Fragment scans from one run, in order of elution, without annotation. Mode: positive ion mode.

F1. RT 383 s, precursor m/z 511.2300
135.1190 = 56, 215.0357 = 62, 232.1416 = 58, 240.0924 = 52, 248.0675 = 56, 315.1053 = 59, 317.0627 = 77, 340.2858 = 72, 351.2787 = 59, 352.7947 = 58, 381.1505 = 59, 381.7325 = 59, 450.2413 = 100, 460.1783 = 47, 466.2864 = 78, 469.2346 = 52, 470.3714 = 72, 494.3071 = 56

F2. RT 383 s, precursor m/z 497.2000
114.0909 = 12, 125.0971 = 11, 150.0941 = 100, 153.1041 = 11, 193.0529 = 20, 226.0492 = 11, 251.1039 = 11, 267.7072 = 16, 268.0676 = 23, 309.9041 = 16, 317.0931 = 11, 323.0923 = 14, 356.7764 = 25, 405.1484 = 11, 419.1677 = 16, 427.1077 = 16, 440.1106 = 12, 481.2729 = 16

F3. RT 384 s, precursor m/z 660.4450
105.1173 = 49, 136.0837 = 37, 245.1602 = 39, 287.1007 = 35, 289.1132 = 33, 353.6552 = 100, 413.0908 = 35, 430.8026 = 47, 481.0851 = 35, 489.9164 = 37, 493.8490 = 47, 512.2717 = 37, 572.2250 = 47, 583.2460 = 34, 642.4484 = 47, 643.2955 = 44, 643.3622 = 35, 643.4245 = 34

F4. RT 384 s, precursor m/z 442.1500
81.0738 = 46, 136.1276 = 41, 149.0209 = 69, 160.1270 = 52, 175.0828 = 47, 185.1396 = 51, 189.1645 = 100, 201.1661 = 71, 207.1743 = 55, 208.1795 = 41, 213.2048 = 64, 215.1801 = 73, 217.2051 = 44, 265.1070 = 63, 320.1748 = 42, 407.2584 = 94, 424.2747 = 42, 425.3535 = 43

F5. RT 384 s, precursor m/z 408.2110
100.1185 = 100, 105.0670 = 76, 130.0532 = 65, 135.0819 = 90, 147.1275 = 50, 166.1430 = 54, 187.1115 = 49, 189.1343 = 54, 202.1492 = 50, 235.0997 = 54, 281.1658 = 69, 291.1267 = 51, 333.2038 = 62, 337.2571 = 94, 347.2531 = 51, 349.2060 = 64, 390.2270 = 86, 391.2221 = 74

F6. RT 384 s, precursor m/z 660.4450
187.9242 = 48, 234.1199 = 46, 263.0099 = 56, 281.1565 = 45, 287.0948 = 52, 287.1081 = 86, 323.1406 = 62, 356.1788 = 100, 373.1415 = 44, 406.1555 = 77, 449.7309 = 44, 456.6686 = 85, 482.0848 = 46, 497.0969 = 89, 517.7799 = 84, 574.2527 = 50, 611.2556 = 50, 638.1349 = 79

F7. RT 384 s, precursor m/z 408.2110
109.1023 = 34, 130.0490 = 22, 139.1212 = 28, 227.0750 = 22, 245.0188 = 23, 262.1429 = 24, 275.1746 = 33, 288.2061 = 39, 332.2214 = 22, 351.2144 = 25, 363.1612 = 24, 369.2061 = 25, 390.1417 = 23, 390.2482 = 35, 390.3003 = 31, 391.2147 = 22, 391.2501 = 21, 408.2094 = 100

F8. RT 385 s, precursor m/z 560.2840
103.0782 = 10, 175.1408 = 11, 225.1473 = 11, 229.0551 = 16, 286.0477 = 17, 328.2438 = 17, 364.2509 = 13, 371.2014 = 16, 376.1562 = 16, 380.2397 = 31, 386.2684 = 12, 398.2510 = 100, 399.2722 = 13, 444.3355 = 12, 461.1438 = 11, 501.1863 = 12, 501.2950 = 11, 542.2944 = 19

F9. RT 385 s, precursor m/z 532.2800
86.0967 = 4, 114.0907 = 5, 184.0738 = 100, 184.1723 = 3, 185.0869 = 3, 207.0689 = 4, 219.1701 = 4, 313.0888 = 6, 326.1184 = 4, 337.1107 = 6, 345.1888 = 3, 350.1067 = 4, 371.2375 = 5, 389.8217 = 4, 401.2923 = 3, 441.1303 = 3, 515.2928 = 3, 532.2863 = 9

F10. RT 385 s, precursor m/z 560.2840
114.0897 = 71, 155.0724 = 49, 296.1855 = 49, 336.1008 = 47, 356.2773 = 63, 387.6806 = 59, 389.2473 = 47, 393.1458 = 61, 398.2517 = 70, 399.2752 = 59, 424.2669 = 95, 441.3683 = 59, 507.2198 = 100, 525.2575 = 48, 542.2672 = 53, 542.3264 = 54, 543.1381 = 80, 552.4266 = 86

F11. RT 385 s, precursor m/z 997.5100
220.0773 = 1, 354.1396 = 2, 477.2072 = 2, 495.3308 = 2, 510.7150 = 2, 534.3177 = 2, 639.1989 = 1, 817.3575 = 4, 870.4358 = 2, 876.8974 = 2, 899.3245 = 2, 918.3691 = 2, 934.1873 = 3, 938.4633 = 2, 945.3938 = 2, 979.6171 = 2, 985.7858 = 2, 997.4973 = 100

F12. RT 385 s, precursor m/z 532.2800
105.0697 = 4, 124.9941 = 4, 149.1349 = 4, 184.0749 = 100, 185.0807 = 19, 236.1432 = 4, 276.7310 = 4, 337.1220 = 4, 341.2787 = 5, 423.3271 = 6, 433.1577 = 8, 447.0728 = 4, 455.3218 = 4, 472.3163 = 6, 514.3067 = 4, 514.3256 = 5, 515.2876 = 4, 532.2762 = 10

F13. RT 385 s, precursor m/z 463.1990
67.0595 = 88, 163.1160 = 54, 196.1767 = 52, 225.1218 = 70, 261.1604 = 51, 292.2440 = 63, 353.7962 = 51, 367.2129 = 75, 375.2276 = 63, 378.3051 = 57, 381.0368 = 100, 381.2809 = 55, 391.2617 = 69, 391.2814 = 59, 405.2859 = 60, 405.3669 = 62, 424.3250 = 84, 463.1935 = 63

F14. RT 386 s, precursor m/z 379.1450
135.1229 = 48, 139.0446 = 45, 154.0583 = 51, 183.1095 = 53, 196.1664 = 43, 199.1479 = 41, 209.1125 = 54, 213.2020 = 41, 249.1129 = 45, 267.1204 = 62, 270.1979 = 54, 279.0724 = 46, 282.3234 = 70, 291.1971 = 65, 320.2302 = 64, 329.0961 = 100, 343.0895 = 42, 343.2305 = 47

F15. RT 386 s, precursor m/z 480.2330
114.0943 = 94, 235.1267 = 100, 235.1502 = 65, 250.1355 = 68, 267.1310 = 57, 274.1826 = 55, 278.1862 = 56, 297.2527 = 57, 335.1456 = 65, 342.1729 = 58, 352.2098 = 60, 388.8031 = 85, 398.1694 = 98, 439.3781 = 83, 440.2437 = 83, 445.1762 = 57, 463.1047 = 72, 463.2704 = 78

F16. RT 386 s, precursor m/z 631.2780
71.0536 = 30, 114.1016 = 55, 141.0159 = 46, 141.0247 = 97, 145.0551 = 100, 159.0274 = 80, 183.1475 = 31, 265.1035 = 39, 275.2011 = 37, 284.2130 = 31, 338.7299 = 57, 350.1915 = 39, 413.1896 = 33, 424.6576 = 92, 521.5354 = 32, 585.0814 = 44, 602.7454 = 33, 613.4229 = 35

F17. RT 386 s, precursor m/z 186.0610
77.0376 = 19, 77.0437 = 18, 89.0443 = 15, 105.0740 = 19, 115.0571 = 30, 118.0635 = 49, 118.0700 = 66, 128.0548 = 14, 129.0708 = 31, 130.0817 = 25, 131.0841 = 17, 142.0629 = 15, 143.0720 = 100, 143.0816 = 15, 144.0770 = 17, 158.0934 = 30, 159.0829 = 18, 167.0740 = 51

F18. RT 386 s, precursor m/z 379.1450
93.0729 = 48, 95.0863 = 40, 97.0627 = 47, 104.1138 = 57, 157.1020 = 39, 191.0795 = 39, 199.0823 = 77, 225.1118 = 100, 233.0737 = 50, 252.1718 = 43, 267.1191 = 90, 282.3155 = 72, 290.1814 = 39, 291.2109 = 54, 309.2028 = 47, 339.1514 = 66, 361.2068 = 45, 362.1347 = 50

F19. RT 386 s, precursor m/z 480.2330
149.0300 = 100, 170.1229 = 66, 174.1088 = 78, 182.1983 = 95, 199.1127 = 100, 200.1588 = 91, 207.0609 = 82, 209.0824 = 56, 210.1518 = 52, 216.1844 = 67, 253.1058 = 82, 279.0591 = 71, 314.7017 = 61, 320.1554 = 66, 337.0721 = 64, 374.1016 = 56, 381.1674 = 70, 436.2002 = 69

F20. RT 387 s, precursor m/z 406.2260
105.0728 = 26, 109.1003 = 27, 114.0952 = 40, 166.0709 = 25, 173.8173 = 26, 180.1392 = 30, 211.1538 = 29, 232.1279 = 29, 283.2156 = 26, 317.2169 = 100, 319.1328 = 27, 335.2134 = 56, 347.1841 = 43, 348.1630 = 26, 388.2476 = 40, 388.2636 = 37, 389.2026 = 40, 389.2244 = 31

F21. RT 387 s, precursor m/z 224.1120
81.0733 = 7, 97.9680 = 33, 97.9777 = 8, 115.0578 = 8, 140.9870 = 6, 143.0691 = 6, 181.0909 = 7, 182.0966 = 9, 194.0997 = 25, 195.0768 = 8, 195.1021 = 9, 196.1198 = 13, 197.1311 = 6, 208.1098 = 19, 208.1217 = 29, 209.1220 = 100, 210.1127 = 11, 210.1281 = 33

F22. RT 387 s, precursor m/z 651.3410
147.1129 = 35, 161.1389 = 50, 187.1553 = 39, 211.1267 = 59, 271.0702 = 57, 312.1182 = 38, 313.2154 = 41, 327.1733 = 43, 367.1816 = 37, 439.1028 = 37, 511.7654 = 64, 533.8136 = 100, 544.1360 = 36, 544.8808 = 36, 558.3010 = 39, 585.3573 = 61, 601.9216 = 37, 624.3109 = 59

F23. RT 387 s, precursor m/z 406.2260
95.0918 = 82, 119.0951 = 33, 121.1063 = 43, 135.1193 = 27, 157.0860 = 41, 161.1047 = 27, 177.0673 = 27, 191.1868 = 31, 201.0795 = 38, 267.2130 = 59, 285.1247 = 60, 307.2383 = 27, 317.2013 = 45, 319.2343 = 37, 335.2188 = 100, 347.1396 = 46, 351.2182 = 28, 388.2500 = 33

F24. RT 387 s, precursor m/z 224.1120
91.0603 = 8, 93.9832 = 10, 97.9709 = 8, 97.9783 = 9, 105.0748 = 9, 116.0424 = 9, 136.9952 = 8, 142.0675 = 8, 168.0655 = 8, 181.0833 = 11, 182.0902 = 15, 194.0947 = 12, 195.0950 = 10, 195.1081 = 11, 195.1230 = 9, 208.1134 = 58, 209.1216 = 100, 210.1274 = 10

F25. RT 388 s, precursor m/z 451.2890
175.1506 = 22, 194.1553 = 64, 195.0402 = 20, 207.0635 = 41, 219.0999 = 19, 219.1861 = 26, 238.1472 = 100, 245.1555 = 18, 266.2148 = 23, 289.1995 = 23, 291.1603 = 26, 304.7711 = 31, 307.1766 = 25, 320.2245 = 19, 352.1824 = 24, 394.2855 = 19, 399.1066 = 19, 434.2654 = 43

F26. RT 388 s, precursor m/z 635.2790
145.0535 = 18, 221.1629 = 17, 228.1578 = 10, 376.2288 = 11, 376.7211 = 11, 384.2091 = 10, 427.1974 = 12, 427.7039 = 11, 440.3634 = 15, 482.2535 = 23, 522.2516 = 19, 524.1120 = 9, 557.2918 = 11, 573.1467 = 14, 577.6439 = 12, 618.1896 = 11, 618.3102 = 10, 635.2753 = 100

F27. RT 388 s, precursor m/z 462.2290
100.1086 = 56, 114.0930 = 38, 141.0221 = 52, 197.0905 = 39, 210.1145 = 41, 213.0843 = 47, 228.1536 = 38, 246.1880 = 38, 293.1476 = 79, 307.9023 = 44, 309.1619 = 37, 309.2640 = 40, 320.0683 = 49, 397.3067 = 48, 402.2722 = 40, 404.6608 = 44, 422.2335 = 100, 443.8492 = 37

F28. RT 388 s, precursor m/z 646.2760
99.0496 = 27, 133.0858 = 12, 150.1028 = 18, 203.0995 = 8, 363.2093 = 7, 386.1461 = 8, 392.2693 = 8, 407.6769 = 13, 424.8419 = 9, 464.2273 = 7, 506.2791 = 7, 508.9338 = 11, 523.1201 = 7, 523.1509 = 7, 629.3730 = 11, 630.3916 = 7, 640.9180 = 8, 646.2817 = 100

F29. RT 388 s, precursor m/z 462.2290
105.0694 = 59, 112.1186 = 56, 114.0930 = 57, 121.0701 = 66, 197.1048 = 51, 238.0456 = 38, 266.1216 = 41, 284.1989 = 40, 339.2021 = 46, 399.3062 = 42, 401.2515 = 41, 403.2960 = 43, 416.1559 = 41, 421.1532 = 42, 431.2501 = 62, 439.6783 = 44, 445.1216 = 100, 445.2183 = 66

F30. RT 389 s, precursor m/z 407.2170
81.0719 = 59, 120.0851 = 53, 137.0969 = 53, 147.1174 = 87, 175.1510 = 91, 191.0694 = 57, 199.0928 = 67, 207.1528 = 55, 223.1429 = 100, 229.1959 = 61, 298.2305 = 55, 325.1916 = 100, 327.0290 = 63, 367.1065 = 55, 367.1190 = 59, 367.1992 = 97, 389.2061 = 55, 389.2472 = 63

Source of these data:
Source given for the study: cover crops
Preparation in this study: Root exudates analyzed by UPLC coupled to Xevo G2-XS Q-TOF mass spectrometer in fast DDA mode.
Sample: material: root exudate
Data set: CoverCrop RootExudates LCMS/MS DDA
